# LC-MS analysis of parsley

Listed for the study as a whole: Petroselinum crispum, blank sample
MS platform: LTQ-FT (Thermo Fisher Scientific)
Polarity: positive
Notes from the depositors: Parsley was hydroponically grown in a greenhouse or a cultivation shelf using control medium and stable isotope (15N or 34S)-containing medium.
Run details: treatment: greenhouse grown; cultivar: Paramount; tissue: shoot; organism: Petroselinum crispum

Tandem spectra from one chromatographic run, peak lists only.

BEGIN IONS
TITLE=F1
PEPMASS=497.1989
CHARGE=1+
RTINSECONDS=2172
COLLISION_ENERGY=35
185.2069 28
275.2390 33
293.0780 20
297.0934 45
305.7724 42
308.1904 29
326.3944 21
333.0149 23
335.2344 637
345.2311 65
349.0175 28
351.3306 25
355.4077 55
365.3100 103
417.9135 59
419.1322 42
437.0992 266
437.7765 41
443.5215 20
449.0253 28
453.4689 62
455.2256 488
461.2073 121
478.2149 133
479.2820 999
480.2033 89
488.4332 69
END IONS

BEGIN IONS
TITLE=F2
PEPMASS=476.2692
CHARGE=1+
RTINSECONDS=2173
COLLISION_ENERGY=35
297.1046 494
298.1893 999
END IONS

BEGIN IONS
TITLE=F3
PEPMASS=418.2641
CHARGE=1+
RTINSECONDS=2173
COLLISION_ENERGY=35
401.2195 999
END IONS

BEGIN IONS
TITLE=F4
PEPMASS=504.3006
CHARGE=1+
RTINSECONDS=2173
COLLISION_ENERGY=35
177.0763 21
297.1179 999
END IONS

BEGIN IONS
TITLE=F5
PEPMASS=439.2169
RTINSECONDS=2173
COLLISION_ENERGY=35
203.0934 55
243.0589 25
259.2150 159
276.0914 26
277.1650 98
289.1639 48
303.1864 23
304.3282 34
317.9159 34
319.1623 24
341.0865 106
345.1528 29
349.1404 36
359.1918 53
361.2369 23
367.2345 39
378.9667 41
393.2010 59
395.1729 27
396.1577 157
396.9853 22
421.2570 999
422.2495 50
423.9781 29
429.9810 38
END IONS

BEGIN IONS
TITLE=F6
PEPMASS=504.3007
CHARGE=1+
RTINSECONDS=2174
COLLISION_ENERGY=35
297.1934 999
END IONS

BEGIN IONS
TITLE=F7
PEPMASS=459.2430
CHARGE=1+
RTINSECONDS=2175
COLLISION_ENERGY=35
160.8057 51
191.8216 33
209.9927 45
268.1094 50
284.2389 33
289.3412 45
301.1404 42
311.1420 52
312.3306 35
321.1880 40
327.0969 135
329.2057 82
330.3042 79
332.8397 50
338.1269 117
339.2173 183
340.3209 57
345.4018 35
356.1860 123
361.4409 126
376.7292 34
379.1887 96
384.3216 57
390.3718 33
399.1554 111
404.9508 64
413.4255 175
415.3434 93
425.0594 33
429.2690 81
430.1591 45
430.7859 55
441.1545 999
442.1986 66
447.9825 67
450.3888 68
END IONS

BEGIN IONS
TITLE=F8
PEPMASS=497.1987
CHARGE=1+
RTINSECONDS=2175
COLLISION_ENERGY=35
172.0840 29
270.3077 28
276.2030 20
300.9794 36
308.9895 29
314.0991 29
315.0931 23
318.2238 45
321.3752 24
322.1629 41
336.3364 314
349.2498 38
351.1099 31
352.3445 24
354.1739 25
365.9479 37
376.9121 25
382.4387 23
396.2057 44
402.4331 33
419.1908 64
420.2178 31
434.2387 23
437.2069 25
438.2344 163
439.1662 33
452.7262 40
453.9487 58
455.1143 209
456.2737 258
461.2513 49
462.3033 105
463.1118 25
480.2101 999
481.0787 54
484.1932 48
END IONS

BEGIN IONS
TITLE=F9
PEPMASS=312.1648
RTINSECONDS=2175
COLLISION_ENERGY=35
94.8967 26
150.0861 71
162.1877 78
169.1063 56
187.8656 48
194.1827 26
197.0562 99
199.7994 55
219.2462 54
222.1785 44
223.1208 45
240.1591 999
242.1644 80
248.2425 165
253.1369 36
263.1688 57
266.3121 224
267.0915 52
270.1345 211
270.8502 58
275.9497 38
280.1175 203
280.7505 107
283.0574 41
284.0560 561
294.1294 541
294.9878 780
298.0552 112
END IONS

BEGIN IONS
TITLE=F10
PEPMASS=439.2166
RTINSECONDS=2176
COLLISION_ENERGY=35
201.0186 46
203.0535 32
243.1716 90
259.1284 74
277.1734 31
278.9578 34
297.1866 68
310.8531 44
319.0750 25
321.3080 23
341.1907 252
359.2434 326
363.3272 23
379.3561 42
393.2551 29
395.1394 22
396.2066 133
407.9860 91
409.3868 30
421.2439 999
422.1777 22
424.1530 54
END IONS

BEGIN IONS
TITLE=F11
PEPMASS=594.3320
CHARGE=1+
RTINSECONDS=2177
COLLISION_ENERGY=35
415.1922 999
END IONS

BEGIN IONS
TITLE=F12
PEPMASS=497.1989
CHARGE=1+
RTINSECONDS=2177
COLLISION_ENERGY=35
200.0975 39
217.1990 33
298.1197 28
305.9943 25
308.2232 42
317.1429 32
318.1704 74
320.1031 100
335.1617 108
336.1842 726
337.2094 22
350.1953 25
365.9257 70
405.3050 23
407.3864 33
420.3118 56
428.9373 23
436.4326 33
437.3102 45
438.2096 227
454.2251 66
455.2113 104
456.2304 961
460.2364 32
462.2979 164
462.9141 28
464.3724 47
480.1649 999
481.3287 112
END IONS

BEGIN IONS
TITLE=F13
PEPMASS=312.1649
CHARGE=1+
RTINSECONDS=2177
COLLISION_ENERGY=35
149.9944 25
162.9274 30
187.9686 33
196.1817 101
200.1550 65
209.8942 28
211.2694 30
227.0796 55
234.2202 51
236.0921 96
240.1546 999
241.0734 81
244.1902 32
248.1503 35
266.0786 265
267.0947 96
276.0913 90
280.0638 167
284.0925 345
293.8214 362
294.8806 570
297.8265 109
END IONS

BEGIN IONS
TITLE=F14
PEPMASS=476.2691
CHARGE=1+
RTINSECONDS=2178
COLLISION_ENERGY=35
147.0569 27
179.0500 49
297.1217 536
298.1758 468
299.1454 999
308.1799 42
316.1241 52
349.1328 62
425.2929 40
460.1226 33
END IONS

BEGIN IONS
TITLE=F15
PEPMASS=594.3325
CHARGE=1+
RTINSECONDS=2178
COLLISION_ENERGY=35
415.2263 999
END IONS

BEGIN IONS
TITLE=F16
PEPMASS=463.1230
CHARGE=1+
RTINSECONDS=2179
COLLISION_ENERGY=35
301.1121 999
END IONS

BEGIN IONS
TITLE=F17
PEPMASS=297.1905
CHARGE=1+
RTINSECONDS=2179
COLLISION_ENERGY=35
89.0125 170
102.9522 999
133.0532 674
146.9955 598
176.9626 413
191.0398 100
209.0722 180
221.0201 88
234.7596 26
253.0941 146
265.0887 34
279.1703 65
END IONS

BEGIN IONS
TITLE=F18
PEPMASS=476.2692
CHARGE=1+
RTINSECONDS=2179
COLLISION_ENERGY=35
178.9877 29
297.0936 545
298.1528 420
299.2397 999
349.1869 45
END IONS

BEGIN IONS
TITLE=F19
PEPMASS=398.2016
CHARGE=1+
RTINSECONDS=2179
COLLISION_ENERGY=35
126.9944 21
131.0176 193
151.0845 27
161.0776 87
163.1058 808
188.9645 23
219.1459 72
236.9974 999
245.1926 32
260.1304 25
303.1376 29
351.0836 45
380.4088 35
381.2092 86
382.2354 25
END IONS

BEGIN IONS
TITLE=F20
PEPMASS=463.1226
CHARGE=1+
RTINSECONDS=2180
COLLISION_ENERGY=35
301.0631 999
END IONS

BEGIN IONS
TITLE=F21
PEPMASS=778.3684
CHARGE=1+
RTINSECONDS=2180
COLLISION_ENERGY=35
255.0681 46
262.8550 26
296.2193 38
337.0554 26
362.3098 64
378.1893 145
452.0367 21
463.3773 43
466.0561 66
468.2887 27
497.1233 34
511.8103 85
512.9935 23
544.9072 33
584.2069 26
586.0729 20
590.1636 33
591.3461 28
601.6695 205
602.4333 351
616.2586 999
624.7072 85
689.5588 25
694.4028 33
716.2854 52
724.5423 76
742.3471 31
743.7027 77
746.4335 27
760.1898 132
END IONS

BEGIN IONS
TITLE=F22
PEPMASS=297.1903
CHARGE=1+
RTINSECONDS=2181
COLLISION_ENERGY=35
88.9706 158
102.9988 999
132.9794 679
147.0683 618
177.0651 380
190.9060 133
209.0986 184
221.0042 102
253.1929 133
265.0671 23
279.0483 83
END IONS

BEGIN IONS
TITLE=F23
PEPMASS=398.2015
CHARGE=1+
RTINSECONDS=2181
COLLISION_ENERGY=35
130.8562 167
147.9967 21
160.9526 62
163.0424 628
189.1433 34
201.1501 51
205.1422 57
211.1115 23
219.1735 78
237.0426 999
277.0888 36
286.1639 41
363.8548 46
381.1906 166
END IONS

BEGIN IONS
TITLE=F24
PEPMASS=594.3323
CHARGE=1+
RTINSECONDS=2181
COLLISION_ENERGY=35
271.0966 22
415.2323 353
416.2229 999
457.1949 34
559.0715 22
577.1699 123
END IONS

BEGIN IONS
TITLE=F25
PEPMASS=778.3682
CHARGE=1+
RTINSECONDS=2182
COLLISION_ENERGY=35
295.1484 57
313.2476 47
320.9982 47
337.2675 30
359.7499 195
383.9296 63
435.3883 60
436.3278 47
480.9745 56
533.8052 90
570.4576 119
578.7433 41
587.6557 170
591.4456 91
598.2584 53
601.1708 21
602.3361 367
616.1943 999
617.1888 44
636.4080 36
649.3076 73
674.2162 32
724.4236 121
742.2961 68
760.4276 203
END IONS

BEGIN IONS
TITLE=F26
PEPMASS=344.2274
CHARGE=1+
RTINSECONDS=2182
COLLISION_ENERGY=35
308.0428 29
326.2384 180
327.2347 999
END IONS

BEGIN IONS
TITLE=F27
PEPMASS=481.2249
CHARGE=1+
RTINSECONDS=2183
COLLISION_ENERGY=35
319.2037 999
320.2763 58
361.2558 21
END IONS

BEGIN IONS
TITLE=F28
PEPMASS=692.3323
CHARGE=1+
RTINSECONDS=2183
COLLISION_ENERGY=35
218.1910 89
247.0386 65
248.8676 49
304.2627 192
327.2462 94
351.8369 70
395.2439 65
409.8321 102
417.0018 73
431.3219 61
438.2929 69
462.4545 77
465.9401 136
468.1861 88
478.6863 68
489.8361 127
511.4886 139
516.9957 61
529.4241 201
530.1119 473
534.6693 412
545.0616 53
567.9593 123
572.0328 111
577.4551 171
585.2755 53
610.9453 195
614.0949 130
623.8651 123
626.0823 213
638.4018 81
643.9755 255
648.2129 73
656.2956 138
664.3782 173
674.3521 999
END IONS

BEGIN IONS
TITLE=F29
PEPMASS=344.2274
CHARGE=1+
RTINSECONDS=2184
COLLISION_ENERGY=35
327.1444 999
END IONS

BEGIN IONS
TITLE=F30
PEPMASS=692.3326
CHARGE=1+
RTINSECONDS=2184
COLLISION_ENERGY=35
204.0921 46
265.0592 47
340.3798 49
360.2499 148
398.1361 78
408.2191 93
414.1908 160
462.3351 65
477.1470 65
489.1620 99
490.4432 175
513.6248 49
515.4286 75
523.1056 147
529.1685 193
530.0722 189
535.1192 96
541.1621 68
543.3465 71
552.5779 39
553.1939 80
560.2629 45
569.5178 68
572.4642 89
576.2662 55
586.9796 36
603.4510 81
630.8442 42
638.2112 102
644.1252 97
646.3137 85
648.4052 69
656.2970 178
660.4388 59
673.9902 999
682.8905 300
END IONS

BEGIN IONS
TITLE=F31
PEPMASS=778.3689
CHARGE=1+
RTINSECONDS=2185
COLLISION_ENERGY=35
301.2816 155
305.9864 184
314.2005 197
332.3668 98
342.2198 448
369.2582 201
379.1674 79
417.2538 79
437.3702 107
531.3210 353
535.0701 217
558.4943 98
564.0098 70
577.3013 264
600.7023 150
603.4050 795
617.2959 660
629.3723 126
666.2021 273
717.0692 458
734.7007 169
743.1873 274
759.2015 368
761.4307 999
764.4700 456
END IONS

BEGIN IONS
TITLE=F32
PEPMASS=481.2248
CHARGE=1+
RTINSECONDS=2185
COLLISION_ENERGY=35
319.2061 999
320.1962 75
END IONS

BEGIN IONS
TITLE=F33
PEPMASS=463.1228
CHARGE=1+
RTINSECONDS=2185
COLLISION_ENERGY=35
301.0917 478
302.0540 999
END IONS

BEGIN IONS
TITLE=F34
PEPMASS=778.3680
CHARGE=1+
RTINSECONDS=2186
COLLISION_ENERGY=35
236.7527 64
260.0843 292
319.2808 148
342.3900 196
350.1689 379
407.2603 260
435.1539 261
435.9499 135
437.2172 148
482.1143 163
483.3906 182
485.1385 134
488.1733 182
522.9218 168
545.0278 110
552.2166 384
558.6971 517
576.1947 633
585.2570 255
586.4844 110
601.4883 182
603.1375 999
606.6178 168
617.5146 382
625.3200 145
645.1140 119
677.2915 158
679.3214 139
733.7391 234
735.0035 168
752.0505 119
757.7910 394
761.1826 989
767.4117 554
END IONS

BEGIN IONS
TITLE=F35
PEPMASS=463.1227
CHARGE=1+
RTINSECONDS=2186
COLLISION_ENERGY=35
301.1721 475
302.1030 999
END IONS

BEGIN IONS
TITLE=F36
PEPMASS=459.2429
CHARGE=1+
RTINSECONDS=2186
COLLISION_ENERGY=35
152.8636 84
175.9027 69
177.1151 59
184.1058 73
209.8544 68
226.1929 65
235.0968 92
236.7756 81
253.1338 97
254.1887 120
270.1123 52
279.8801 362
296.0705 65
304.3329 110
308.1530 164
311.9791 93
313.2492 161
328.8560 88
331.0890 183
333.2073 82
335.1073 61
357.2764 54
360.0613 73
371.0745 236
386.3421 73
397.3484 166
398.2227 59
400.3930 80
407.1881 162
412.2894 98
424.6698 94
425.3363 245
433.3117 70
439.7729 81
442.2360 999
443.2277 56
END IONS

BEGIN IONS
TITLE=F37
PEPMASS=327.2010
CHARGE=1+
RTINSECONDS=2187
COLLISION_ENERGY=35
132.9477 999
176.9884 377
220.9892 211
239.0737 200
265.2134 39
283.1273 178
309.2116 104
END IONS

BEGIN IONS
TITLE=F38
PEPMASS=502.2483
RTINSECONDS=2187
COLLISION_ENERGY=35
150.9277 138
190.9592 94
195.9930 168
256.2121 154
313.7829 98
322.1782 145
335.0005 198
338.3054 293
340.0288 334
343.2794 98
352.3064 155
364.3921 146
366.0331 202
368.2288 131
371.3178 251
389.2060 87
399.0060 89
420.8693 106
430.1629 100
434.3214 190
447.9384 97
448.8247 96
451.0093 239
454.9857 176
456.3550 104
466.1404 140
466.9826 114
472.3380 350
473.3084 161
474.4353 100
475.3568 83
482.9016 246
484.1828 999
484.9184 103
485.7543 126
493.5273 241
END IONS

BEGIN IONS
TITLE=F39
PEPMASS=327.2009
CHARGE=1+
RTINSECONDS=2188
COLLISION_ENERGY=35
131.0183 22
133.0714 999
177.0383 412
195.1320 28
221.0033 232
239.1745 219
265.1005 44
283.1384 174
309.1088 102
END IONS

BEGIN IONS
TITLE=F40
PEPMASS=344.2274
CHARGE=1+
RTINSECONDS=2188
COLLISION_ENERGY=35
153.0059 26
205.1937 20
265.1349 38
295.0380 23
309.1656 34
327.2322 254
328.3028 999
END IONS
